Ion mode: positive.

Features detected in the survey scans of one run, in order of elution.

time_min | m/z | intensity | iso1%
13.34 | 185.981 | 9.9e0 | -
13.37 | 100.010 | 2.2e1 | -
13.37 | 157.080 | 1.9e1 | -
13.37 | 156.982 | 9.0e0 | -
13.38 | 154.972 | 2.7e1 | -
13.39 | 140.995 | 3.8e1 | -
13.39 | 101.068 | 1.9e1 | -
13.40 | 141.958 | 4.8e1 | -
13.41 | 140.989 | 5.2e1 | -
13.41 | 125.959 | 9.5e0 | -
13.42 | 114.014 | 1.5e1 | -
13.42 | 337.271 | 1.0e1 | -
13.42 | 169.972 | 9.1e0 | -
13.43 | 282.918 | 1.2e1 | -
13.44 | 195.997 | 1.2e1 | -
13.45 | 340.348 | 1.9e1 | -
13.45 | 531.378 | 9.1e0 | -
13.45 | 145.949 | 3.2e1 | -
13.48 | 113.013 | 4.1e1 | -
13.48 | 154.970 | 2.8e1 | -
13.49 | 184.981 | 6.1e1 | -
13.49 | 101.502 | 1.5e1 | -
13.50 | 182.963 | 5.6e1 | -
13.50 | 241.883 | 3.1e1 | -
13.50 | 101.071 | 1.4e1 | -
13.50 | 243.884 | 4.3e1 | -
13.51 | 157.081 | 1.8e1 | -
13.52 | 101.506 | 1.9e1 | -
13.53 | 144.977 | 1.7e1 | -
13.54 | 141.956 | 4.1e1 | -
13.54 | 142.990 | 2.0e1 | -
13.54 | 112.961 | 9.8e0 | -
13.55 | 115.961 | 2.9e1 | -
13.56 | 245.873 | 2.0e1 | -
13.56 | 101.006 | 1.2e1 | -
13.57 | 113.964 | 3.2e1 | -
13.59 | 125.963 | 1.1e1 | -
13.60 | 223.986 | 4.2e1 | -
13.60 | 114.014 | 1.0e1 | -
13.61 | 588.546 | 9.1e0 | -
13.62 | 154.969 | 2.9e1 | -
13.62 | 158.964 | 2.7e1 | -
13.65 | 639.154 | 1.0e1 | -
13.67 | 143.063 | 1.1e1 | -
13.67 | 178.995 | 9.1e0 | -
13.68 | 244.884 | 1.0e1 | -
13.69 | 115.964 | 3.6e1 | -
13.69 | 145.953 | 3.3e1 | -
13.69 | 142.986 | 2.9e1 | -
13.69 | 125.964 | 1.1e1 | -
13.69 | 143.070 | 1.0e1 | -
13.70 | 182.964 | 5.6e1 | -
13.70 | 100.009 | 2.4e1 | -
13.70 | 550.544 | 1.0e1 | -
13.71 | 158.962 | 3.0e1 | -
13.71 | 112.965 | 9.4e0 | -
13.72 | 241.882 | 3.1e1 | -
13.72 | 113.011 | 2.6e1 | -
13.72 | 141.952 | 2.6e1 | -
13.72 | 186.971 | 3.7e1 | -
13.72 | 100.958 | 1.2e1 | -
13.73 | 144.977 | 1.2e1 | -
13.73 | 195.991 | 1.0e1 | -
13.74 | 141.957 | 3.8e1 | -
13.74 | 578.568 | 1.1e1 | -
13.74 | 258.908 | 1.1e1 | -
13.76 | 450.384 | 9.1e0 | -
13.78 | 243.882 | 5.4e1 | -
13.78 | 112.515 | 3.0e1 | -
13.78 | 138.974 | 1.8e1 | -
13.78 | 156.979 | 1.2e1 | -
13.78 | 550.520 | 1.1e1 | -
13.79 | 115.962 | 3.3e1 | -
13.79 | 178.986 | 1.4e1 | -
13.79 | 101.503 | 1.4e1 | -
13.80 | 117.954 | 1.0e1 | -
13.80 | 580.580 | 1.0e1 | -
13.81 | 137.965 | 2.3e1 | -
13.82 | 590.558 | 1.3e1 | -
13.82 | 128.956 | 1.2e1 | -
13.82 | 538.526 | 9.1e0 | -
13.83 | 286.903 | 1.0e1 | -
13.83 | 113.015 | 3.7e1 | 16
13.83 | 113.966 | 2.7e1 | -
13.84 | 399.299 | 2.6e1 | -
13.84 | 606.597 | 1.1e1 | -
13.85 | 182.960 | 6.0e1 | -
13.85 | 185.988 | 1.1e1 | -
13.87 | 140.992 | 3.8e1 | -
13.88 | 592.580 | 1.3e1 | -
13.89 | 464.416 | 1.4e1 | -
13.89 | 156.992 | 9.1e0 | -
13.90 | 165.986 | 2.7e1 | -
13.90 | 178.987 | 1.3e1 | -
13.90 | 341.263 | 1.3e1 | -
13.91 | 566.554 | 1.3e1 | -
13.92 | 284.907 | 1.8e1 | -
13.92 | 592.568 | 1.1e1 | -
13.93 | 141.954 | 3.8e1 | -
13.93 | 113.963 | 2.4e1 | -
13.94 | 526.437 | 1.3e1 | -
13.94 | 223.986 | 4.8e1 | -
13.94 | 241.886 | 2.7e1 | -
13.94 | 355.279 | 1.3e1 | -
13.94 | 476.427 | 9.1e0 | -
13.95 | 182.964 | 6.1e1 | -
13.95 | 112.513 | 3.5e1 | -
13.95 | 157.085 | 2.3e1 | -
13.95 | 101.070 | 2.3e1 | -
13.96 | 245.878 | 2.4e1 | -
13.96 | 578.557 | 1.3e1 | -
13.96 | 619.429 | 1.2e1 | -
13.96 | 606.575 | 9.7e0 | -
13.97 | 183.962 | 2.2e1 | -
13.98 | 154.964 | 2.4e1 | -
13.98 | 158.959 | 2.2e1 | -
13.98 | 140.961 | 2.0e1 | -
13.98 | 128.955 | 1.4e1 | -
13.98 | 648.618 | 9.1e0 | -
14.00 | 186.977 | 4.1e1 | -
14.00 | 101.068 | 2.1e1 | -
14.00 | 144.978 | 2.0e1 | -
14.00 | 548.509 | 1.2e1 | -
14.00 | 101.960 | 1.0e1 | -
14.00 | 115.966 | 3.0e1 | -
14.00 | 550.520 | 1.6e1 | -
14.00 | 663.445 | 1.1e1 | -
14.01 | 452.425 | 1.8e1 | -
14.02 | 508.489 | 8.8e0 | -
14.03 | 243.884 | 5.3e1 | -
14.03 | 178.992 | 1.7e1 | -
14.04 | 619.435 | 2.3e1 | -
14.04 | 604.579 | 9.1e0 | -
14.05 | 137.961 | 1.5e1 | -
14.05 | 125.965 | 1.4e1 | -
14.05 | 636.637 | 9.1e0 | -
14.05 | 114.016 | 1.3e1 | -
14.06 | 510.488 | 1.8e1 | -
14.07 | 182.960 | 6.0e1 | -
14.07 | 141.956 | 3.3e1 | -
14.07 | 564.531 | 1.4e1 | -
14.07 | 560.509 | 1.2e1 | -
14.08 | 141.982 | 3.9e1 | -
14.08 | 284.915 | 1.7e1 | -
14.08 | 100.954 | 1.0e1 | -
14.10 | 113.961 | 2.4e1 | -
14.10 | 466.425 | 1.9e1 | -
14.10 | 140.953 | 1.7e1 | -
14.11 | 447.240 | 3.9e1 | -
14.11 | 113.012 | 2.7e1 | -
14.11 | 478.426 | 1.6e1 | -
14.11 | 101.507 | 1.3e1 | -
14.11 | 520.471 | 9.5e0 | -
14.11 | 115.962 | 3.3e1 | -
14.11 | 464.425 | 1.2e1 | -
14.12 | 142.986 | 3.2e1 | -
14.12 | 506.473 | 1.1e1 | -
14.13 | 576.551 | 1.5e1 | -
14.14 | 145.951 | 3.0e1 | -
14.14 | 154.965 | 2.4e1 | -
14.14 | 454.448 | 1.4e1 | -
14.15 | 447.249 | 4.6e1 | -
14.15 | 554.552 | 1.6e1 | -
14.15 | 566.554 | 1.6e1 | -
14.15 | 311.259 | 1.5e1 | -
14.15 | 593.576 | 1.2e1 | -
14.16 | 284.908 | 2.4e1 | -
14.16 | 311.244 | 1.6e1 | -
14.16 | 143.066 | 1.1e1 | -
14.17 | 158.962 | 2.1e1 | -
14.17 | 478.433 | 1.9e1 | -
14.17 | 564.542 | 1.5e1 | -
14.17 | 128.956 | 1.5e1 | -
14.17 | 524.528 | 1.4e1 | -
14.17 | 634.624 | 1.2e1 | -
14.18 | 145.955 | 3.5e1 | -
14.18 | 100.011 | 2.5e1 | -
14.18 | 157.077 | 2.3e1 | -
14.18 | 466.432 | 1.9e1 | -
14.18 | 490.433 | 1.5e1 | -
14.19 | 532.404 | 1.6e1 | -
14.19 | 622.608 | 1.2e1 | -
14.19 | 549.417 | 1.0e1 | -
14.19 | 271.090 | 1.0e1 | -
14.19 | 440.433 | 9.1e0 | -
14.20 | 426.401 | 1.1e1 | -
14.21 | 578.551 | 2.0e1 | -
14.21 | 183.958 | 1.8e1 | -
14.22 | 487.358 | 2.2e1 | -
14.22 | 137.964 | 1.8e1 | -
14.22 | 494.454 | 1.8e1 | -
14.22 | 449.379 | 1.3e1 | -
14.22 | 313.244 | 1.1e1 | -
14.23 | 580.580 | 1.9e1 | -
14.23 | 101.008 | 1.3e1 | -
14.23 | 114.013 | 1.0e1 | -
14.23 | 498.498 | 9.1e0 | -
14.24 | 142.991 | 2.5e1 | -
14.24 | 100.013 | 2.1e1 | -
14.24 | 443.331 | 2.1e1 | -
